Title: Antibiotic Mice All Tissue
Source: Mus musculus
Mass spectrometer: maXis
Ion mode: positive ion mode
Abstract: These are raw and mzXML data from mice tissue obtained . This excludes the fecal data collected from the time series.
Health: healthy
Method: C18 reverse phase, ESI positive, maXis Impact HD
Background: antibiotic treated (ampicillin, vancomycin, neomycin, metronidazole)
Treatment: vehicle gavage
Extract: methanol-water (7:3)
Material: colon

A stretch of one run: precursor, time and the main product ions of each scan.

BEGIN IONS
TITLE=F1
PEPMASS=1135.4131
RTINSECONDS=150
1077.4653 8
984.7171 5
893.3419 5
819.2791 6
658.2370 14
657.2387 48
528.1842 5
454.1682 6
367.1411 15
366.1378 59
366.0753 7
292.1028 100
275.0955 14
274.0921 89
274.0439 6
265.0954 5
204.0863 30
168.0644 7
END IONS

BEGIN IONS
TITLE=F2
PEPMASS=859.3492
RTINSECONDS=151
705.3482 22
704.3456 77
690.2501 9
535.2402 8
532.2549 9
528.1967 20
431.2206 8
367.1436 8
366.1389 49
325.1136 23
274.1426 12
205.0878 15
204.0861 100
186.0766 9
173.0928 28
168.0650 18
163.0619 64
145.0488 11
END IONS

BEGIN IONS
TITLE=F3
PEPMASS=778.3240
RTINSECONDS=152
706.3504 6
705.3538 11
704.3483 27
532.2581 17
528.1932 8
502.2671 7
501.2777 6
431.2056 7
366.1339 23
274.1238 7
205.0921 9
204.0876 100
186.0804 12
173.0929 26
163.0608 35
145.0489 9
138.0540 8
126.0527 7
END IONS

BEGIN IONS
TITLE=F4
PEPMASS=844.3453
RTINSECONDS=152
705.3550 11
704.3522 57
609.2686 6
532.2545 9
528.1942 9
501.2675 9
367.1505 8
366.1425 23
325.1178 9
295.1003 10
274.1419 7
204.0865 100
173.0946 29
168.0683 13
164.0690 7
163.0606 65
145.0472 15
138.0500 8
END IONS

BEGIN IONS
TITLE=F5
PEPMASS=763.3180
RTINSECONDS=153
760.4172 17
705.3532 11
704.3495 35
532.2601 18
528.1890 10
501.2745 9
431.2159 18
366.1398 23
274.1399 14
241.0715 10
205.0909 17
204.0870 100
186.0795 10
173.0934 27
168.0645 30
163.0609 27
145.0489 11
126.0544 8
END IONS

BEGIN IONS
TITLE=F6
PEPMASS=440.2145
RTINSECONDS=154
424.1449 25
396.1499 21
378.1413 17
356.1472 34
355.1643 10
354.1798 10
346.1584 9
267.1086 33
239.1151 15
235.1212 12
227.1026 25
221.1038 21
218.1189 13
217.1181 100
199.1092 16
171.1153 24
143.1181 44
110.0716 67
END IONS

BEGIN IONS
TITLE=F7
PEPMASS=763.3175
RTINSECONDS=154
760.4105 11
705.3480 10
704.3473 48
532.2625 13
501.2664 12
367.1479 7
366.1388 22
329.1808 8
295.1053 9
274.1365 8
205.0900 7
204.0865 100
186.0737 13
173.0932 15
168.0664 7
163.0592 47
145.0505 11
126.0568 7
END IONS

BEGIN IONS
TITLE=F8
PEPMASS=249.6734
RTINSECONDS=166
212.1362 10
195.1100 15
185.1025 8
177.1022 7
176.1186 13
175.1205 100
169.0634 7
165.1090 7
158.0930 21
146.0970 7
131.1078 8
130.0986 7
124.0877 9
120.0782 12
116.0738 27
100.0773 7
87.1041 7
86.0957 47
END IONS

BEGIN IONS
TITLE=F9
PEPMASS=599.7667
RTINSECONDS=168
597.3182 8
562.2834 9
465.1917 8
367.1421 15
366.1273 37
349.1182 28
348.1211 39
320.1342 14
312.1926 26
263.1425 13
262.1225 10
236.1456 8
235.1429 23
234.1468 14
203.0600 9
175.0650 12
173.0607 8
136.0753 100
END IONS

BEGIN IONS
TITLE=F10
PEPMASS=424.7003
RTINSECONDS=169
389.1692 17
344.2042 12
343.2082 27
343.1559 17
341.1539 12
310.1783 10
255.1417 42
254.1566 10
219.1117 13
213.1226 15
203.0608 10
191.1160 27
175.1217 17
164.1101 15
136.0768 29
130.0845 11
120.0796 100
110.0716 26
END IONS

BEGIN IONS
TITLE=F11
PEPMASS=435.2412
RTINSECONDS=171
396.2325 17
358.2087 34
325.1858 17
244.1679 48
231.0979 61
230.0415 45
229.1186 16
226.1531 12
215.1385 13
211.1421 15
203.1022 100
183.1479 14
183.1141 14
168.0673 20
159.1134 15
147.1089 12
141.0670 23
140.0710 18
END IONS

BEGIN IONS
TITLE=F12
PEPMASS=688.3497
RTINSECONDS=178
688.3533 78
471.2074 28
359.1249 23
358.1241 100
331.2406 17
310.1816 12
245.0786 80
245.0402 11
229.0810 37
219.1541 18
218.1479 64
215.1400 14
205.0964 12
203.0999 19
200.1433 27
197.1274 14
147.1121 17
129.1055 15
END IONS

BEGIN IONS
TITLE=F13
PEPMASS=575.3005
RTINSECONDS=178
573.3389 67
573.2563 12
319.1396 41
316.1559 13
311.1804 11
310.1786 18
259.1381 12
234.1227 15
225.1597 11
215.1382 13
215.1140 11
213.1643 16
213.1207 15
205.0938 17
185.1598 29
156.0754 100
136.0752 34
110.0719 14
END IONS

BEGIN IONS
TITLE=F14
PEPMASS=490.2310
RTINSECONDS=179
458.2382 29
347.1661 6
344.2141 8
343.2098 37
302.1487 5
277.1332 7
276.1345 53
272.1710 13
255.1454 28
231.0998 9
219.1134 9
205.0972 17
203.1016 13
191.1169 16
177.1001 23
175.1191 14
121.0852 14
120.0811 100
END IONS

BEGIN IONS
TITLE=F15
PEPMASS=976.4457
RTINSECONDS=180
976.4473 100
960.3574 6
916.3995 7
767.2963 6
703.1916 6
623.3458 6
501.1879 7
483.2065 6
388.2123 6
352.8331 5
343.2057 10
314.1461 6
272.1573 8
271.0858 8
204.0803 8
188.0721 5
159.0753 5
129.1210 5
END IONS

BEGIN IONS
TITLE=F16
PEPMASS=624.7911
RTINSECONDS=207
624.7914 2
623.0328 18
622.0293 100
540.0005 1
284.1985 3
186.1281 1
185.1281 10
157.1326 9
86.0961 1
END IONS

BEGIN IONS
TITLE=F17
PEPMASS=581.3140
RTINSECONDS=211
564.2888 12
563.2850 43
510.2939 5
415.2183 9
397.2072 24
379.1974 15
344.1821 8
326.1709 29
308.1595 12
286.1745 11
278.1533 5
243.1333 27
225.1223 10
216.1420 14
215.1389 100
197.1288 17
173.0919 16
145.0978 8
END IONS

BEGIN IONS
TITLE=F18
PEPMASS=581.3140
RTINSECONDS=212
565.2852 7
564.2891 12
563.2845 41
415.2185 8
398.2146 5
397.2076 27
379.1943 17
344.1816 11
326.1713 29
308.1596 10
286.1765 9
243.1328 25
225.1233 13
216.1427 12
215.1388 100
197.1287 15
173.0916 12
145.0978 6
END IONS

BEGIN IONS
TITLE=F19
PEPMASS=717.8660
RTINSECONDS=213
717.8602 16
584.2911 13
549.2974 8
450.2277 8
396.2348 9
379.2028 12
357.2144 8
352.1224 9
313.1559 8
313.0887 8
299.1761 26
271.1850 12
228.1167 8
226.1192 15
213.1236 12
207.0662 13
187.0887 14
186.0867 100
END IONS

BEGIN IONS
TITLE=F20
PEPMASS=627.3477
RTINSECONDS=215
625.0488 12
624.0396 19
473.2934 12
457.2318 12
412.2175 11
342.2007 33
244.1357 12
243.1342 100
231.1162 12
216.1416 23
215.1399 70
203.1017 15
202.0874 13
201.1241 20
171.1139 12
129.1004 11
120.0797 15
86.0947 12
END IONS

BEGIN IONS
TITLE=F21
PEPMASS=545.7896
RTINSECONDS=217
545.7834 15
543.3464 24
342.2229 27
341.2195 100
267.1081 77
263.1389 16
251.1414 25
249.0970 25
244.1648 57
229.1516 32
227.1707 24
215.1400 21
213.1547 15
213.1214 15
201.1252 21
199.1762 15
136.0741 15
110.0715 44
END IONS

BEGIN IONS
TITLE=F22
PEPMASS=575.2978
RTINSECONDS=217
573.3383 14
374.1756 64
372.1800 15
334.1768 22
245.1283 30
244.1310 13
243.1332 100
229.1535 17
217.1368 31
216.1441 16
215.1391 81
213.1217 23
203.1429 17
187.1063 15
185.1299 15
156.0783 19
136.0742 19
130.0855 13
END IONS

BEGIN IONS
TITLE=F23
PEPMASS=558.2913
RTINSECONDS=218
556.3151 13
334.0931 15
272.1709 17
259.1093 13
233.0952 14
215.1353 14
208.0597 64
205.1026 22
201.1214 14
191.0531 19
190.0502 92
187.1478 13
177.0543 17
174.0549 13
162.0549 100
160.0778 17
116.0678 13
109.0295 13
END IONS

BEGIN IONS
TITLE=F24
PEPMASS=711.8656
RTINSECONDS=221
334.0943 2
328.2184 2
328.1874 4
316.0869 3
231.1653 3
231.1170 2
230.1602 13
229.1542 100
215.1380 2
213.1600 7
213.1222 3
203.1235 2
199.1023 2
187.1063 2
186.1655 2
185.1664 16
177.0549 2
155.1134 2
END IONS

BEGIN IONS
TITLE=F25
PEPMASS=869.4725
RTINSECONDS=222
685.3730 17
684.3873 42
683.3715 100
667.3479 16
666.3500 45
655.3800 15
638.3563 18
571.3045 16
570.2885 86
570.2372 15
554.2765 13
553.2653 40
542.2880 21
540.3126 14
525.2676 19
442.2328 17
440.1773 15
187.1093 14
END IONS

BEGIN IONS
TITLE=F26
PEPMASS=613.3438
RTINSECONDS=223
585.3228 24
568.2657 11
470.2889 23
440.2128 9
318.1827 9
317.1812 28
300.1561 12
299.1708 29
254.1483 9
249.1293 9
242.1535 12
215.1432 11
213.1241 16
212.1023 16
200.1009 12
189.1246 100
101.0709 16
86.0953 21
END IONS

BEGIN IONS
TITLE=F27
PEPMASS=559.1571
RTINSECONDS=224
251.0972 3
243.1336 4
215.1395 3
211.1397 4
208.0587 14
204.1015 3
202.1214 4
200.1405 4
190.0486 20
189.0991 4
185.0891 6
177.0496 7
175.1161 6
163.0573 8
162.0551 100
161.0971 3
136.0768 8
109.0261 4
END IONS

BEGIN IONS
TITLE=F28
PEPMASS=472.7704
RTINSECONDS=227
470.2498 10
429.2687 10
428.2639 38
411.2483 7
311.1311 14
310.1284 89
259.1752 8
242.1479 28
215.1374 12
201.1222 7
197.1305 9
178.0573 8
175.1201 8
164.0939 100
147.0457 7
120.0821 9
87.0999 7
86.0947 18
END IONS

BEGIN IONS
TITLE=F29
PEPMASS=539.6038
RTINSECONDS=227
429.2623 6
331.1253 6
310.1731 6
263.0988 16
244.1649 6
237.1336 7
236.1113 12
235.1076 100
233.1551 6
231.1712 7
217.0790 11
216.0985 6
201.1253 9
190.0850 6
185.0929 6
175.0881 7
129.1013 8
120.0822 12
END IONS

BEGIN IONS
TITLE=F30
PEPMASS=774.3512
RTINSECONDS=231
643.2615 15
573.2252 14
572.2233 35
502.1809 23
501.1801 66
501.1418 18
473.1923 24
389.0999 26
388.0958 100
316.0909 12
273.0709 29
245.1273 11
231.0639 21
229.1200 19
228.1373 19
203.0628 18
174.0581 17
158.0449 29
END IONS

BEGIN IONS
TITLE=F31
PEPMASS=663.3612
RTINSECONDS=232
661.2949 7
443.2517 5
358.1609 6
344.1795 13
316.1905 9
300.1179 5
298.1786 10
243.1304 9
229.1218 5
216.1405 7
215.1381 58
201.1222 6
197.1255 7
188.1391 9
187.1433 100
187.1085 9
118.0861 5
116.0681 5
END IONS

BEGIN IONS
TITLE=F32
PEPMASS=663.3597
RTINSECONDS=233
540.2901 8
385.2386 8
346.2513 9
344.1867 22
316.1878 24
270.1785 9
243.1347 8
229.1543 12
217.1308 11
215.1398 51
188.1481 14
187.1439 100
187.1054 11
177.0590 16
173.0955 8
171.1128 8
130.0479 8
86.0953 25
END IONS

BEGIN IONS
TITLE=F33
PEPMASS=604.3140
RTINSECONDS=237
531.3172 15
345.1633 13
344.1530 10
263.1358 10
246.1823 16
244.0955 11
229.1532 26
229.1201 17
227.1027 11
223.1088 11
217.0770 10
213.1237 11
207.0640 15
187.1076 44
185.1257 11
169.0966 15
159.1135 100
120.0772 22
END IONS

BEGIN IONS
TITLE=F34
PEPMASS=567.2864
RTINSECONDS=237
565.1603 6
550.3356 7
437.2484 45
419.2334 9
351.1442 7
350.1325 13
340.2007 10
332.1246 7
294.1166 11
293.1135 54
266.1272 7
265.1189 62
235.1168 20
202.0879 7
193.0970 6
189.0683 6
137.0814 7
136.0754 100
END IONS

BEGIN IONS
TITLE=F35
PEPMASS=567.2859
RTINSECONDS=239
550.3323 6
438.2515 18
437.2502 44
419.2401 11
350.1794 6
350.1341 13
340.1956 12
306.1523 10
294.1156 7
293.1129 47
292.1261 8
266.1167 8
265.1174 68
235.1176 25
207.1254 5
193.0955 6
137.0778 11
136.0757 100
END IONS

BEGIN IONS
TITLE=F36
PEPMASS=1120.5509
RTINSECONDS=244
1120.5529 100
1102.5488 7
990.4624 11
989.4705 18
891.3875 10
890.4169 12
741.3989 16
651.3521 8
630.3364 11
629.3251 25
628.3312 74
402.0734 8
398.1715 20
380.1567 11
316.0749 10
287.1427 11
208.0626 12
196.1312 8
END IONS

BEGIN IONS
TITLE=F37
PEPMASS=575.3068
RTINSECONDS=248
491.3057 12
473.3118 12
429.2515 6
428.2632 6
369.1301 9
342.1873 6
272.1707 18
261.1593 16
255.1690 8
253.2012 7
233.1664 19
208.0649 6
207.0658 100
166.0845 6
146.0553 6
120.0785 7
119.0506 6
104.0563 7
END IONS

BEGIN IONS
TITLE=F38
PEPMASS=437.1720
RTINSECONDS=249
420.1446 21
379.0987 14
378.0964 100
366.0933 8
350.0700 13
349.0737 18
348.0847 11
346.0734 7
334.0692 7
306.0498 6
226.1274 7
213.0996 7
204.0979 9
184.0734 7
183.1517 8
147.0426 7
120.0818 9
110.0685 11
END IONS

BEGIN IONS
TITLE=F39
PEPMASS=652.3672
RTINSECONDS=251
597.3296 23
567.3155 22
518.2825 21
500.2749 33
495.7664 18
483.2716 15
482.2638 42
452.2515 33
405.1990 25
387.1907 32
369.1787 33
339.1718 17
315.2102 13
314.2072 54
229.1529 29
227.1030 14
213.1593 100
185.1637 55
END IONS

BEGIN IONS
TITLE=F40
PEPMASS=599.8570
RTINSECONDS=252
464.2683 32
463.2658 100
462.2654 65
441.2733 10
353.1756 11
338.2570 44
337.2539 39
300.1881 13
263.1352 16
243.1408 14
229.1505 26
219.1471 10
215.1374 11
208.0595 11
187.0697 12
171.1139 27
129.1039 12
120.0816 31
END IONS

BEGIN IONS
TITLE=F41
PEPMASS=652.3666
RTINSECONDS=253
597.3262 33
567.3180 26
500.2742 34
483.2677 20
482.2641 45
452.2568 32
405.2051 23
387.1927 32
369.1821 38
359.1954 25
341.1849 19
339.1713 17
314.2068 57
229.1545 21
227.1026 15
214.1638 25
213.1597 100
185.1641 60
END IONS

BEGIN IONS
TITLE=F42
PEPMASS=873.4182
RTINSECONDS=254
756.3358 9
645.2664 4
644.2592 19
643.2561 60
573.2236 23
572.2203 100
502.1846 14
501.1833 66
474.1918 5
473.1896 18
455.1748 4
389.1023 8
388.0996 30
373.2389 4
370.0885 4
256.1642 11
231.1697 6
231.0606 8
END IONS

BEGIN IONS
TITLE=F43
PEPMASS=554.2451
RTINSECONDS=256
554.2455 51
536.2356 25
462.2688 16
264.1424 10
211.1474 13
205.0988 10
201.1315 14
190.0499 10
187.1416 10
185.0935 13
177.1051 25
174.0571 24
162.0551 31
148.0003 10
146.0602 100
126.0203 15
120.0823 40
104.0509 10
END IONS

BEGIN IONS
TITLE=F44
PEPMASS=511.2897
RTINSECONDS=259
416.2206 4
359.1921 7
245.1834 4
233.1693 5
215.1364 7
213.0847 4
207.0636 4
201.1458 4
199.1463 8
178.0552 11
177.0555 100
173.1285 4
171.1520 13
159.0755 4
145.0264 8
129.1007 5
120.0790 6
85.0290 4
END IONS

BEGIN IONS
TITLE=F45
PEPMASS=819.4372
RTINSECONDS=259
537.2389 11
536.2338 37
518.2325 11
508.2443 24
437.1638 12
412.1928 30
411.1899 100
357.2007 10
336.1094 13
325.1194 12
265.1509 9
237.1217 9
235.1438 17
213.1478 9
207.0685 14
189.1108 8
187.1053 12
177.0528 43
END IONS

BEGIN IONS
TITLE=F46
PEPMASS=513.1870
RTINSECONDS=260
462.2707 8
337.2498 4
319.2410 5
240.1412 3
237.1571 4
227.1411 5
225.1609 4
208.0653 3
201.1230 3
179.0595 3
178.0595 14
177.0549 100
171.1140 3
146.0323 4
145.1025 3
145.0281 27
144.0783 3
126.0229 8
END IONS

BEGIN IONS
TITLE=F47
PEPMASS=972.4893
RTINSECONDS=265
856.4224 12
855.4184 22
757.3488 9
756.3408 37
644.2598 40
643.2611 100
573.2163 25
572.2231 97
502.1871 15
501.1827 50
473.1823 9
388.1032 17
355.2341 9
352.1041 7
316.0791 7
207.0670 7
190.0533 11
146.0576 7
END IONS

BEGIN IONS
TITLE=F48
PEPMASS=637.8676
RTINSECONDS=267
588.3672 5
489.3031 8
475.2846 6
426.3103 5
425.3112 14
397.3116 8
362.2099 6
327.2472 15
326.2418 62
235.1423 5
228.1781 11
227.1748 100
199.1794 75
199.1429 23
171.1503 7
136.0737 8
129.1002 11
86.0975 7
END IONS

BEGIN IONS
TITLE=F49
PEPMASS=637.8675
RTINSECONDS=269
588.3729 8
489.3114 8
425.3099 14
362.2070 11
327.2471 8
326.2444 34
312.2252 6
228.1783 20
227.1747 100
227.1281 6
213.1613 12
201.1245 6
200.1829 11
199.1789 41
199.1485 7
171.1497 8
129.1004 9
86.0960 10
END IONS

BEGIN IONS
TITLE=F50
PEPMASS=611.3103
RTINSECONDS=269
498.2838 7
462.2585 8
462.2371 7
461.2763 7
301.1342 8
263.1366 8
229.1200 7
215.1348 7
215.0983 9
213.1604 8
201.1210 29
201.0878 7
187.1112 12
174.1302 6
173.1278 100
136.0750 31
129.0996 16
120.0791 11
END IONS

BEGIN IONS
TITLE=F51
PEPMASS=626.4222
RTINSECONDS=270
626.4265 22
624.0369 49
623.0305 100
495.3305 11
298.2144 23
286.1772 15
228.1773 12
227.1752 28
216.1329 22
207.0705 13
199.1801 15
191.0695 20
185.1278 12
177.0506 11
175.0422 11
174.0631 12
136.0729 14
86.0953 26
END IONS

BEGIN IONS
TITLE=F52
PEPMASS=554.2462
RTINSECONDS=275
554.2427 100
552.3297 9
536.2324 11
519.2186 7
395.2521 7
333.2216 7
287.1277 7
245.1295 7
227.1843 7
187.1378 10
184.0723 9
175.1210 7
173.1379 8
169.0937 7
162.0544 11
155.0844 7
148.0766 7
126.0223 8
END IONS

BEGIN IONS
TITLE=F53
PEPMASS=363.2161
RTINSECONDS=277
257.0829 7
230.0476 15
229.0502 26
228.0504 100
200.0571 7
194.0583 6
185.0760 7
182.0600 12
169.1015 8
167.0833 8
166.0677 13
157.0836 6
145.0996 6
121.0674 6
120.0813 14
110.0734 8
107.0878 8
105.0671 15
END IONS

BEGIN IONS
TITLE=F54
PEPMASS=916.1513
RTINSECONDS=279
504.2411 7
461.3013 8
460.2943 22
456.1954 6
454.2224 8
442.2718 7
334.0929 7
328.2299 7
327.2337 18
326.2313 100
326.1937 8
309.2215 7
308.2214 35
295.2221 7
209.0832 9
207.0636 16
130.0539 7
81.0333 6
END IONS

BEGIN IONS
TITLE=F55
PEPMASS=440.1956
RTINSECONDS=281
422.1538 5
411.1870 6
319.1845 5
296.1986 7
265.1506 10
248.1356 4
240.0967 4
229.1525 4
201.0548 5
178.0588 9
177.0543 100
146.0308 5
145.0290 19
145.0112 5
136.0742 5
130.0876 5
129.1020 6
117.0348 8
END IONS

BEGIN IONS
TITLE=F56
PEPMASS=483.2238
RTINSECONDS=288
309.0945 3
289.1761 8
272.1707 4
271.1690 5
217.0843 11
216.0795 3
191.1084 14
177.0880 7
175.0767 10
173.0977 3
155.0813 4
152.0798 14
151.0748 100
145.1044 3
136.0706 4
129.1033 3
120.0802 4
111.0752 3
END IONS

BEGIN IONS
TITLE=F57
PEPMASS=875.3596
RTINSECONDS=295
857.3328 19
681.3004 15
593.2120 21
575.2009 12
565.1966 17
563.2108 12
417.1510 13
401.1617 42
330.1240 25
292.1294 16
291.1328 100
265.1461 16
259.0932 22
191.0690 14
181.0460 15
177.0555 77
167.0715 16
129.0975 14
END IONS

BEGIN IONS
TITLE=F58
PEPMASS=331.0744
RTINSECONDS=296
230.0520 5
229.0486 16
228.0481 100
199.0487 2
195.0683 3
194.0628 7
184.0749 3
182.0607 22
168.0797 3
167.0756 3
161.1355 2
149.0987 2
147.0964 2
142.0763 3
135.0787 2
115.0567 3
94.0739 2
91.0549 2
END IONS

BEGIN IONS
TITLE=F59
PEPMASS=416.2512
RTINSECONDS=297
399.3288 12
382.2970 11
304.1421 11
303.1486 14
302.1394 100
284.1345 12
277.2132 13
275.2090 8
259.0959 12
257.1432 8
256.1360 10
195.0765 9
133.1029 14
132.0108 15
130.0828 9
124.0376 8
117.0719 9
110.0709 8
END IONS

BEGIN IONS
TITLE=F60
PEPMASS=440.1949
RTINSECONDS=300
440.1887 4
422.1545 5
351.0851 7
337.2268 4
325.1025 3
319.0588 3
308.0695 5
188.0475 3
178.0581 14
177.0538 100
161.0509 4
149.0618 3
146.0308 5
145.0273 26
136.0748 6
127.0871 3
117.0327 7
102.0546 3
END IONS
